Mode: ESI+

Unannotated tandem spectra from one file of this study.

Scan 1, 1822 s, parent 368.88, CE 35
368.98:55
361.36:50
360.36:46
351.93:81
351.11:100
350.28:53
326.32:50
324.94:52
312.80:45
311.97:58
310.39:45
259.78:46
243.00:69
241.72:58

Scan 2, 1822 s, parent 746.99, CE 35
737.94:17
734.93:100
731.03:21
728.97:40
728.33:18
703.93:16
682.52:13
667.20:9
666.31:39
617.91:18
599.60:9
574.27:10
387.29:11
275.39:11

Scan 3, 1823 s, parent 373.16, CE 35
372.80:39
364.01:15
358.45:13
357.47:10
355.24:30
344.77:12
329.11:17
327.96:18
316.85:17
315.16:15
292.87:10
260.58:27
247.07:46
242.92:100

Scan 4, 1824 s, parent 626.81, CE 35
618.41:98
617.64:100
615.27:28
614.25:72
611.85:24
611.03:32
610.31:29
609.25:55
608.41:34
584.04:26
569.30:22
558.95:77
557.75:23
499.25:24

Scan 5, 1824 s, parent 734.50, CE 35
722.52:35
716.73:24
715.26:36
714.48:42
671.26:34
599.42:55
581.38:38
500.34:53
482.34:26
454.46:14
387.36:100
353.51:16
275.26:22
258.08:66

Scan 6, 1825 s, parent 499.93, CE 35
491.19:71
490.40:56
489.18:32
482.07:65
481.24:34
471.80:14
455.44:19
442.68:100
440.33:17
438.26:14
435.48:19
434.37:13
407.67:22
372.96:19

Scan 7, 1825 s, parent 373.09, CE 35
372.70:53
364.30:22
356.20:19
355.15:62
344.70:21
330.04:21
329.02:18
328.23:22
260.55:37
246.93:57
245.93:18
245.13:21
242.93:100
242.32:19

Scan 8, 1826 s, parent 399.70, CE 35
391.39:39
390.20:43
382.31:38
381.35:41
354.30:35
339.91:36
338.79:54
337.12:100
325.96:38
325.06:42
312.35:56
271.07:35
247.17:46
214.76:61

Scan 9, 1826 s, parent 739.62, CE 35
730.90:23
729.99:77
727.10:87
723.83:26
723.16:43
722.23:43
721.14:100
676.44:22
675.24:38
673.43:21
663.04:24
613.19:23
599.30:37
387.38:41

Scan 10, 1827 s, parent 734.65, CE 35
722.44:35
716.70:20
714.75:59
671.74:18
670.90:20
599.43:54
581.28:28
500.29:53
482.24:27
454.41:16
387.36:100
369.31:17
275.29:23
258.11:57

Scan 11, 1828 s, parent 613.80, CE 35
605.58:37
604.65:100
601.49:27
596.31:32
595.48:34
571.00:18
570.15:16
569.18:14
551.74:16
545.24:20
541.16:24
501.07:21
486.31:43
485.52:20

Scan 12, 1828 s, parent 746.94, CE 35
736.90:8
734.82:100
730.68:12
729.55:6
728.70:24
705.51:7
704.26:9
682.75:12
666.42:33
618.41:7
574.64:6
500.32:7
387.43:8
275.12:8

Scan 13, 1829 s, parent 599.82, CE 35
591.58:36
590.96:79
590.35:100
587.49:51
582.17:28
581.40:28
557.55:20
531.43:25
530.76:52
521.65:19
467.53:20
421.46:24
385.36:34
298.17:31

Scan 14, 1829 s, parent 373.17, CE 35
372.87:51
364.74:15
363.86:17
356.14:21
354.96:37
344.92:20
330.23:14
328.01:13
317.02:17
314.97:15
260.43:24
246.90:67
246.17:26
242.94:100

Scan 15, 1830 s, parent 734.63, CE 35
722.71:23
722.05:22
716.92:30
714.75:72
670.90:25
599.46:56
581.47:35
500.35:53
482.30:20
454.41:20
387.19:100
275.25:24
258.07:60
240.13:15

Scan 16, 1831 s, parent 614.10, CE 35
605.92:30
605.10:89
604.41:43
601.92:92
599.06:32
596.50:71
595.80:59
570.73:65
552.12:26
546.15:43
543.86:75
540.25:30
487.15:31
486.32:100

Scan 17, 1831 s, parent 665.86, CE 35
656.49:100
655.78:44
654.09:93
652.84:62
649.03:36
648.19:96
647.23:73
623.39:55
622.45:46
621.17:36
593.00:37
575.18:42
556.41:35
537.95:37

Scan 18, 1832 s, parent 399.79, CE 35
399.88:32
392.95:28
390.48:41
388.49:29
384.27:36
382.17:35
356.74:42
354.96:48
343.63:50
339.15:42
337.15:100
325.94:29
266.01:34
214.91:58

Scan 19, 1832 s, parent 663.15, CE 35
655.09:12
654.18:100
653.30:21
650.54:20
645.39:42
644.48:21
599.76:16
594.67:78
593.43:12
586.16:17
585.47:52
576.96:11
542.11:17
535.28:14

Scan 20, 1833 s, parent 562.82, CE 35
554.52:18
553.80:64
545.40:11
544.49:7
501.66:100
498.69:5
492.81:8
490.12:3
452.83:20
435.01:4
428.12:7
395.32:20
317.36:15
204.07:3

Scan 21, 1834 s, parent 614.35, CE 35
605.93:60
605.13:69
602.95:14
602.05:21
597.14:34
596.16:37
556.11:13
551.90:17
550.01:17
543.89:100
541.67:19
521.70:15
487.15:20
486.32:51

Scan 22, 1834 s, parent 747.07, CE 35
738.26:5
735.68:7
734.85:100
730.77:11
728.93:21
705.62:8
704.27:6
675.22:6
666.56:39
617.86:7
574.42:5
387.38:11
275.21:10
258.06:5

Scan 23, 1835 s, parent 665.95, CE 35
657.56:37
656.64:66
652.85:19
648.57:39
647.61:100
622.01:18
621.34:16
602.11:19
601.30:17
593.11:21
572.86:15
543.68:19
538.89:30
537.20:24

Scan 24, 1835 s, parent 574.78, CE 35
566.05:11
565.23:18
562.20:5
557.28:7
556.12:7
513.51:6
469.81:10
460.98:7
453.37:4
434.35:100
425.50:8
397.22:10
325.28:5
227.16:5

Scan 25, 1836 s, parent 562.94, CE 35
554.56:35
553.78:49
551.01:5
545.37:19
501.70:100
498.79:11
492.62:7
490.12:7
452.79:16
445.21:5
434.98:5
428.20:5
395.35:15
317.26:12

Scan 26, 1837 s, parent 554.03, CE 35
545.58:22
544.76:100
538.70:21
536.33:23
535.41:11
495.72:11
489.72:16
487.27:9
484.37:8
471.46:8
464.02:7
438.35:15
413.44:20
404.43:12

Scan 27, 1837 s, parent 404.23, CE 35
392.24:92
386.23:68
376.85:100
364.03:80
359.82:43
358.99:74
348.60:58
343.89:57
318.16:51
276.99:48
275.05:44
271.10:52
270.15:58
247.04:50

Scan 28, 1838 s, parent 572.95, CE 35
564.40:16
563.56:100
560.94:54
555.26:46
554.30:31
531.55:19
528.05:7
515.05:17
514.13:9
508.33:16
500.17:11
499.13:8
423.22:17
365.82:23

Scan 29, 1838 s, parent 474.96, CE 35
474.93:25
466.55:43
465.71:100
460.35:41
457.28:83
456.14:31
446.58:26
431.08:31
406.62:40
347.22:30
344.95:42
325.16:28
260.18:54
216.07:40

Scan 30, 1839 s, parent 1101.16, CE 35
1083.73:10
1082.90:94
1022.60:14
972.26:28
963.38:15
908.60:32
907.63:100
889.49:10
706.50:17
705.57:67
599.47:14
500.34:14
482.24:11
387.30:15

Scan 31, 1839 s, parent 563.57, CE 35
555.05:10
554.24:21
550.20:3
545.66:4
501.93:100
493.13:6
453.06:21
428.11:3
395.56:19
317.28:10
204.09:3

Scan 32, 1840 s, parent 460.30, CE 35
451.45:100
450.76:51
449.61:21
448.67:19
447.78:26
445.60:21
444.26:25
443.23:36
442.19:75
418.68:19
416.01:19
393.30:25
385.93:20
332.98:20

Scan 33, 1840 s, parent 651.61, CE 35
642.13:9
634.45:24
633.52:100
609.33:7
606.73:5
573.37:5
459.07:33
378.24:9
361.31:7
360.16:75
344.19:24
342.13:7
291.03:7
257.13:8

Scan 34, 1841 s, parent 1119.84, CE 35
1101.86:100
1074.82:4
1056.14:4
1055.53:6
1046.83:26
1037.71:14
982.72:21
973.71:9
907.56:6
705.50:6

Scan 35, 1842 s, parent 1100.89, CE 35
1082.91:80
1022.61:11
972.33:26
963.03:8
908.59:13
907.62:100
842.49:8
755.44:9
706.60:9
705.45:50
599.35:12
500.33:12
489.55:7
387.31:13

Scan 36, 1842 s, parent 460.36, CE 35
459.98:43
451.77:66
450.84:100
448.51:20
445.33:31
443.29:30
442.27:90
416.08:27
415.25:32
403.18:31
387.21:21
386.18:21
351.01:20
345.31:21

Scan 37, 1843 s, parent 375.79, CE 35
375.88:34
367.23:31
366.48:36
359.32:42
358.18:41
357.26:43
330.70:28
318.03:27
317.07:23
316.06:31
310.98:100
307.07:89
247.98:22
226.14:24

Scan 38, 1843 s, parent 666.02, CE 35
657.63:43
656.67:81
653.72:55
650.59:30
649.50:19
648.32:100
647.57:54
621.73:20
606.58:20
602.06:27
593.72:24
587.16:20
539.29:17
537.40:20

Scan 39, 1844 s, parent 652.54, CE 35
643.33:18
640.53:7
635.42:21
634.44:100
633.51:23
611.27:9
610.52:10
574.31:8
460.22:27
459.12:20
361.09:45
360.16:49
345.27:13
344.20:18

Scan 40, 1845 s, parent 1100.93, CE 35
1082.99:81
1022.60:13
972.31:22
963.12:9
908.64:16
907.68:100
889.62:9
842.48:8
706.54:10
705.53:54
599.42:13
581.41:9
500.33:11
387.37:14

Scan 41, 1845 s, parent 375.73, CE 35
375.97:50
363.71:47
360.96:43
359.19:55
358.07:100
357.06:69
334.29:42
332.03:48
330.98:56
316.01:43
310.98:100
307.17:100
301.07:41
223.96:41

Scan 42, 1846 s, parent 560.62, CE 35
551.86:36
551.26:62
548.75:50
548.04:15
547.21:34
544.15:15
541.25:33
489.50:45
454.42:60
445.16:20
390.40:12
353.39:100
275.29:30
258.19:14

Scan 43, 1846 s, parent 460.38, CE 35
460.19:39
451.80:59
451.11:100
446.58:18
445.26:41
443.20:57
442.20:71
416.86:21
415.77:32
403.82:18
402.94:20
393.94:19
387.69:26
332.88:25

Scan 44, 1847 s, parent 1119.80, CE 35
1104.78:4
1101.73:100
1074.62:4
1055.76:10
1047.19:8
1046.56:18
1037.81:11
982.69:20
973.78:7
907.64:7
889.58:3
705.48:6

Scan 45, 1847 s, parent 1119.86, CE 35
1104.60:4
1101.83:100
1055.78:10
1046.75:30
1038.17:7
1037.55:7
1028.79:4
983.18:6
982.54:11
973.76:10
907.54:6
889.50:4
705.55:6

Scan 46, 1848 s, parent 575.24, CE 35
566.21:5
565.39:3
469.91:10
460.85:3
453.42:4
434.55:100
425.38:6
397.30:9
325.30:4
227.21:3

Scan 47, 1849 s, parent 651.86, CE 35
643.04:11
635.43:12
634.49:100
633.38:61
607.43:8
460.11:19
459.20:23
378.11:8
361.16:44
360.16:52
345.27:9
344.29:21
342.43:10
257.19:9

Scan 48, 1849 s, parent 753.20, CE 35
743.14:11
742.33:5
740.78:100
740.11:10
736.57:31
734.88:42
734.14:11
688.65:5
675.59:5
599.38:6
500.37:6
482.19:5
387.14:9
258.20:10

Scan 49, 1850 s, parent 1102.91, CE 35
1085.97:7
1084.66:100
1023.63:9
973.67:22
964.87:13
910.69:16
909.61:44
908.70:45
907.60:20
708.58:11
707.62:16
706.56:24
705.47:22
387.06:8

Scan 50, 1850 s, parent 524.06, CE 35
515.66:100
514.40:25
508.31:8
506.31:61
505.27:21
479.03:10
463.82:12
452.97:20
415.17:100
414.31:61
405.81:8
389.99:9
380.05:11
317.19:13

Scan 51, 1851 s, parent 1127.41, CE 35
1109.25:100
1108.64:14
1060.48:5
1058.09:10
1056.34:4
1055.51:3
1054.04:4
1045.03:4
705.57:4

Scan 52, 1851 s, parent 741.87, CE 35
732.03:14
729.82:100
725.74:37
724.16:43
723.35:28
658.45:19
613.34:14
599.36:25
581.48:16
500.37:22
454.30:20
387.25:42
275.19:38
258.14:28

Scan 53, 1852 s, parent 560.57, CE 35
551.71:100
550.85:16
548.61:55
547.38:30
542.04:15
541.25:29
500.17:15
489.49:44
455.07:16
454.37:41
445.56:17
390.32:18
353.41:92
275.26:32

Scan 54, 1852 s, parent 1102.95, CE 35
1087.36:29
1084.88:100
1084.22:86
973.44:35
964.70:21
910.56:42
909.59:85
908.65:98
907.71:47
707.55:36
706.46:40
705.44:45
600.44:23
387.26:14

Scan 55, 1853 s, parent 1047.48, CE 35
1030.67:19
1029.70:97
1028.65:100
1002.36:12
984.69:7
983.83:9
982.68:9
973.79:7
965.04:12
846.66:6
829.53:8
767.60:7
759.64:11
758.48:8

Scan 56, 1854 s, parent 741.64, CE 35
730.47:16
729.66:100
725.60:43
724.01:46
722.99:36
682.02:18
658.50:19
599.33:22
500.32:27
482.43:19
454.47:42
387.34:62
275.30:42
258.14:24

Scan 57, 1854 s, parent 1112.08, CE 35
1096.78:9
1094.24:82
1093.57:95
1047.82:100
1039.31:30
1038.52:32
1029.82:16
974.33:16
919.31:7
908.67:12
907.60:47
889.63:20
705.61:37
687.45:12

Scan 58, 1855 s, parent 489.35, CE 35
481.16:18
480.07:100
473.51:18
472.25:30
471.31:87
469.25:23
446.96:21
445.77:20
444.83:27
425.51:18
421.19:45
376.27:17
361.04:21
275.26:24

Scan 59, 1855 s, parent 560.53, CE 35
552.75:18
551.66:83
551.05:16
548.63:54
547.47:52
546.77:14
541.42:52
500.28:29
489.48:54
454.59:64
445.15:26
390.41:15
353.48:100
275.28:36

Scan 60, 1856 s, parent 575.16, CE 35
566.11:7
470.01:10
460.87:3
453.50:4
434.52:100
425.54:10
397.25:9
325.36:5
227.19:4
